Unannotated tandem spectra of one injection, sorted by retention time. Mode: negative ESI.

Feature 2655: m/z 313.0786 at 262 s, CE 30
279.0274:16 91.0211:100 83.0580:15 64.0754:16

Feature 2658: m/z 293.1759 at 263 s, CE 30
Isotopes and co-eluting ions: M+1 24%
293.1781:51 274.8816:22 240.8217:14 236.1057:100 221.1543:77 220.1460:16 112.9845:35 107.8844:14 78.9443:15 61.0811:13

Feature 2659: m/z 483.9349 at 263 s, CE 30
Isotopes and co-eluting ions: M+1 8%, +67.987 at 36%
406.9665:50 380.1823:45 365.0524:56 254.0351:45 242.2560:46 226.9551:64 186.7889:44 174.9650:46 153.0018:47 118.1157:60 110.9117:53 87.9794:41 61.9873:100

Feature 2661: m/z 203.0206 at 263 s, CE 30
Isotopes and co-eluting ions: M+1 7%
178.9292:8 161.0094:100 160.8920:16 153.0203:10 144.8204:10 142.8539:8 135.9765:9 128.0276:9 75.0488:10 64.0760:9

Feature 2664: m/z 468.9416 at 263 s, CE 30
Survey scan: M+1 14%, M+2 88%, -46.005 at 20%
231.8129:100 176.0139:77 175.8323:83 92.0657:99

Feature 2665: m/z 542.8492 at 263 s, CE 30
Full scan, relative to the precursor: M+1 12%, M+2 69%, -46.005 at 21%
529.9681:76 513.4977:76 444.4547:75 431.2524:82 297.0560:100 280.2949:82 245.8814:71 190.9669:78 55.0536:89

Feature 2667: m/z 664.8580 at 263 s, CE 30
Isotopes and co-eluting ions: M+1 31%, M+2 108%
588.6230:13 527.0338:14 501.7093:12 444.0792:12 425.8472:15 375.8885:13 232.2802:14 212.0587:100 212.0466:20 158.9748:34 115.9198:57 100.9327:41 59.9341:11

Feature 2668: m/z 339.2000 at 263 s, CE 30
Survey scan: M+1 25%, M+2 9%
339.1998:100 336.2405:5 333.1113:5 332.8746:4 312.8557:5 158.1785:4 146.0907:5 132.1054:4 65.9176:4

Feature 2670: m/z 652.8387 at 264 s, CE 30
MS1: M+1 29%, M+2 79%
570.1658:34 407.0417:29 337.0233:28 241.2235:26 178.7802:27 158.9750:71 115.9197:86 106.0259:26 100.9327:100

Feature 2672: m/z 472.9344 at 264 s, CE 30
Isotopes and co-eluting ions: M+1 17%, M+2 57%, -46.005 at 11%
376.3752:78 340.4197:88 315.9543:100 196.0938:82 182.0692:75 139.1321:79 100.9994:83 84.9732:72 80.0568:85 74.9632:93 72.9512:77 55.9657:77

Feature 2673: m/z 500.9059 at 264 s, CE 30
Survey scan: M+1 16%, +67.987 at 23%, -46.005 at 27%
443.5163:66 176.8687:71 172.0458:69 168.1424:62 117.0413:69 61.9873:100

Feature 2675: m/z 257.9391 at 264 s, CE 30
257.9389:100 217.0082:5 210.8309:49 143.9289:4 128.0504:4 128.0091:8 124.8786:5 62.9963:4

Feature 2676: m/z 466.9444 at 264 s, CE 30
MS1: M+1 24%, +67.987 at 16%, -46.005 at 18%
348.6575:91 316.0747:87 184.0108:92 169.1640:82 124.0093:77 110.0530:100

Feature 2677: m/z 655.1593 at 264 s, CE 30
158.9749:39 115.9197:100 100.9326:74 91.0210:33 71.0774:29 64.9368:30 60.9006:28

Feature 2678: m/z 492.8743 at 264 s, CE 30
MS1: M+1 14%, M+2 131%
422.3670:76 168.0105:100 145.9880:77 107.9370:87 83.9089:71

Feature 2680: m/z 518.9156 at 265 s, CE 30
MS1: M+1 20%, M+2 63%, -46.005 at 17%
473.4268:100 365.8009:81 311.0884:89 156.1226:80 151.1620:77 67.9160:88 55.9017:80

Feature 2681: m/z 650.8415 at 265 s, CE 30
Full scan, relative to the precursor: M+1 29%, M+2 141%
644.8201:32 603.9837:33 402.7311:29 374.2406:30 351.4145:29 346.2364:30 299.0639:27 259.3215:30 225.1913:29 158.9749:92 115.9197:100 103.9255:26 100.9326:100 64.0849:27

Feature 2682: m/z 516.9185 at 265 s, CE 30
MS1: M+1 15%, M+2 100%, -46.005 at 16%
364.7851:88 359.0674:83 239.0843:87 159.1472:82 157.2069:100 64.0754:82

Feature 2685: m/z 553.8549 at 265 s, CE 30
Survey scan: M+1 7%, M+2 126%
307.7405:7 275.7670:6 225.8184:6 210.2121:100 109.0067:6 61.9872:34

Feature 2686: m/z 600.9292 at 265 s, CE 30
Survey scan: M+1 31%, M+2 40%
585.2433:100 233.2589:89 154.0840:98 138.8296:87 136.9879:86 111.0355:95 65.9883:83 50.9426:96

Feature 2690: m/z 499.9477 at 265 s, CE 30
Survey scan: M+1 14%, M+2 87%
391.4413:29 276.1959:27 200.8316:23 172.7852:31 82.9571:25 79.8937:24 70.0336:24 61.9873:100 60.0586:26

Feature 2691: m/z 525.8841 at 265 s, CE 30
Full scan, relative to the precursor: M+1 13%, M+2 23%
493.2940:46 466.0743:50 340.0403:49 150.9947:48 147.1888:45 144.0875:43 128.9650:45 84.9518:39 61.9873:100

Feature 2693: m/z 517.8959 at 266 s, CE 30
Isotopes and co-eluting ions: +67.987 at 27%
355.6652:31 281.2628:37 243.1417:31 141.9844:35 122.0608:31 61.9874:100

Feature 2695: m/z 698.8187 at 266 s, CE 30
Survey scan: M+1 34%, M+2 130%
463.9229:66 413.2495:55 370.3496:54 337.8076:67 325.3523:62 262.2059:56 254.8148:56 239.2576:65 181.1834:55 158.9746:71 152.9953:63 115.9200:100 106.9640:53 72.9804:61

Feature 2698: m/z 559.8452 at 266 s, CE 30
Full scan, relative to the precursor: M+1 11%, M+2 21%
555.1426:90 497.6642:88 381.0358:89 379.0356:87 366.6623:90 335.4059:91 312.3680:89 299.7332:100 270.9019:96 156.8848:77 147.1267:90 90.9053:91 69.0446:82 64.0736:91 61.0545:71 56.9992:80

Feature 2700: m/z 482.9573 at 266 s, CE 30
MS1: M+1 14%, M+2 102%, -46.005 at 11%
473.2353:99 423.7452:98 152.0790:100 61.9804:89

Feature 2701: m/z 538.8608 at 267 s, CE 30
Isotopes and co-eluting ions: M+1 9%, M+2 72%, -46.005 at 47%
441.4471:82 440.6819:89 421.2783:100 378.0779:84 298.1294:81 269.8637:86 212.8633:86 157.1306:78 114.1295:97 82.8715:72 52.9889:77

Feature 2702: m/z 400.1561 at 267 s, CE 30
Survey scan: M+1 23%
288.0945:11 259.1511:12 210.8962:29 210.8836:100 195.2036:11 164.2157:10 133.9795:10 69.0970:11 67.8910:14 63.9357:10

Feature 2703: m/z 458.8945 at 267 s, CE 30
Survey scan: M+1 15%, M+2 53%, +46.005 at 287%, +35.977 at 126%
381.0239:100 308.8911:92 188.2020:87 133.1428:73 70.9348:68 58.9930:78 53.0779:78

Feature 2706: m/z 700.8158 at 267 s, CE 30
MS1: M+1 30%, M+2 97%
488.3911:25 456.7093:23 158.9747:48 115.9197:100 108.8721:22 100.9325:79 59.9235:23

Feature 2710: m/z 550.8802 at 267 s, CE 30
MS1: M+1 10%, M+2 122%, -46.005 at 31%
505.4522:11 502.2251:11 293.8984:10 265.8283:9 250.0847:9 210.2146:100 210.2016:44 189.8875:9 136.0249:9 55.0054:10 50.9540:9

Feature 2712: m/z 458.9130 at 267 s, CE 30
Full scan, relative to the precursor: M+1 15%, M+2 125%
348.7857:91 265.8148:82 231.0731:72 210.8842:100 203.1340:73 183.8168:77 140.1123:74

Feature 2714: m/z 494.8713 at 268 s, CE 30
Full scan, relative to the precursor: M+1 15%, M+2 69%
341.0858:6 302.5979:28 266.5023:6 210.2065:100 187.4703:7 165.8581:6 137.4768:6 123.2220:6 116.6171:6 115.2090:7 73.4589:5 65.4761:6 58.6574:6 54.2715:7

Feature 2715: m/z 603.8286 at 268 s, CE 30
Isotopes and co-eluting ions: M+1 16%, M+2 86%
579.9221:8 399.6934:7 210.1511:100 210.1385:29 207.9231:7 198.0767:6 127.1041:7 125.0325:8 119.8455:7 110.1017:7 107.0406:6 94.9243:6 85.9932:8 81.9693:8 61.9872:18 61.9016:7 60.0376:8 59.0048:6

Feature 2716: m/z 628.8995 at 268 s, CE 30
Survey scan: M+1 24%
570.7181:7 267.9192:6 210.1590:100 97.9343:5 76.9829:6 73.8879:7 57.8972:5

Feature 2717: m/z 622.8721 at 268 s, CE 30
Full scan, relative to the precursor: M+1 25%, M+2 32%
600.8691:88 138.8848:100 128.9951:82 121.1192:76 85.0435:75 59.0559:81

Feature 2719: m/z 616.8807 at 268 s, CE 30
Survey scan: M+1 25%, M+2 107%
509.4360:20 487.7292:22 433.3365:22 380.1243:22 350.7581:19 241.2055:20 228.0576:18 158.9745:44 115.9196:100 100.9326:64 86.0394:16 53.9187:18

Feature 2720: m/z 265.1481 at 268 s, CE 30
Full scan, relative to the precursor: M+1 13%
265.1482:100 253.7458:8 96.9589:10 86.8852:7 65.9038:6

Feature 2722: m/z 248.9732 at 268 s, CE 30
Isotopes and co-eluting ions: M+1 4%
248.9731:100 210.2254:2

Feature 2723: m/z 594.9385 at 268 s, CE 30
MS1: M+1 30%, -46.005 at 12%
307.5442:14 302.6100:27 302.5897:22 279.3923:12 210.4904:72 210.4776:100 158.2916:13 157.2662:13 144.4696:12 144.3712:11 119.2212:11 107.0894:11 100.7167:11 84.6700:12 60.5651:15 59.6316:11 57.2106:14 50.9935:13

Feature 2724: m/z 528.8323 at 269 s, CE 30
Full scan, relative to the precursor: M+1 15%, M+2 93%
308.4434:7 302.6112:12 302.5932:24 269.8588:8 257.6107:9 215.7090:8 210.7094:100 143.2859:7 121.4386:8 113.0253:7 111.7022:7 85.9466:7 83.2538:7 51.7574:7 50.4193:9

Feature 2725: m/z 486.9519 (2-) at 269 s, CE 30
838.5657:22 592.3049:18 410.2394:17 364.3354:22 302.6040:27 228.8960:19 222.2204:19 214.4844:100 206.8969:18 188.3377:17 140.0266:19 125.3718:17 117.7393:19 104.3578:19 101.0838:17 99.5298:15 89.6804:17 77.9881:18 77.3341:16 76.7106:17 68.8039:20

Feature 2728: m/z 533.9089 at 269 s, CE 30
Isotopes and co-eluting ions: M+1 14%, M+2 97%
447.0369:18 171.1266:17 162.0594:17 122.1397:17 61.9872:100

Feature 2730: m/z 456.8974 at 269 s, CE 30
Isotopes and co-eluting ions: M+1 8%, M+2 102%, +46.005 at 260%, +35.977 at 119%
357.1107:90 223.9045:100 171.8748:90 162.0567:97 137.0726:96 81.8802:83 75.0677:84

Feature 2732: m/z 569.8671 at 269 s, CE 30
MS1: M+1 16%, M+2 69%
479.2203:21 434.9898:23 411.8288:20 387.3822:19 352.8831:20 269.8070:24 217.1376:23 197.1947:20 136.1554:20 61.9873:100

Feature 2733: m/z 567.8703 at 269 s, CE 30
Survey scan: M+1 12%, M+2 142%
385.9990:21 283.2643:33 164.9781:17 143.9629:20 97.0120:18 72.0494:16 71.0777:15 61.9873:100 50.0441:15

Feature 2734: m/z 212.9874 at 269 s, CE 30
210.8777:50 180.9067:7 176.9492:5 168.9888:38 166.9929:5 128.0091:100 118.9232:12 112.9846:26 68.9945:5 61.9874:6

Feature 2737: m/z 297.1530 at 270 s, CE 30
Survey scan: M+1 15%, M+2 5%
297.1528:100 185.8722:3

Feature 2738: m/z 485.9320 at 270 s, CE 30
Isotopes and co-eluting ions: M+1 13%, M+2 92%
302.5960:100 200.2662:24 183.7596:24 156.6442:28 149.3467:22 142.4201:24 103.5494:22 90.3084:21 88.9816:22 82.2049:22 62.4425:21 61.9872:88 60.3616:23 52.6222:21 51.9174:21

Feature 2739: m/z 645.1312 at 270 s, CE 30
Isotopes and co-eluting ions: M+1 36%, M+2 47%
380.4418:100 295.9322:92 285.9214:99 167.0578:90 154.8357:87 113.8822:80 112.0511:85

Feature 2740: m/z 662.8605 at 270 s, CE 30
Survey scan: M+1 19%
658.5741:97 339.3665:94 314.0025:88 300.8541:94 279.9261:97 270.0679:100 257.8394:86 232.1957:94 150.0322:77 100.9326:97

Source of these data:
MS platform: Thermo Q Exactive HF-X Orbitrap
Study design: Lipidomics of plasma lipoprotein fractions separated by size exclusion chromatography from transgenic mice carrying human PNPLA3 I148M or wild-type PNPLA3. The aim is to compare triglyceride abundance across VLDL fractions to assess VLDL secretion differences.
Method: reversed phase C30, polarity switching
Run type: pooled QC
This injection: material: Blood (plasma); chromatography: Reversed phase; Thermo Accucore C30 (150 x 2.1 mm, 2.6 µm); sample source: Plasma VLDL Fraction
Title: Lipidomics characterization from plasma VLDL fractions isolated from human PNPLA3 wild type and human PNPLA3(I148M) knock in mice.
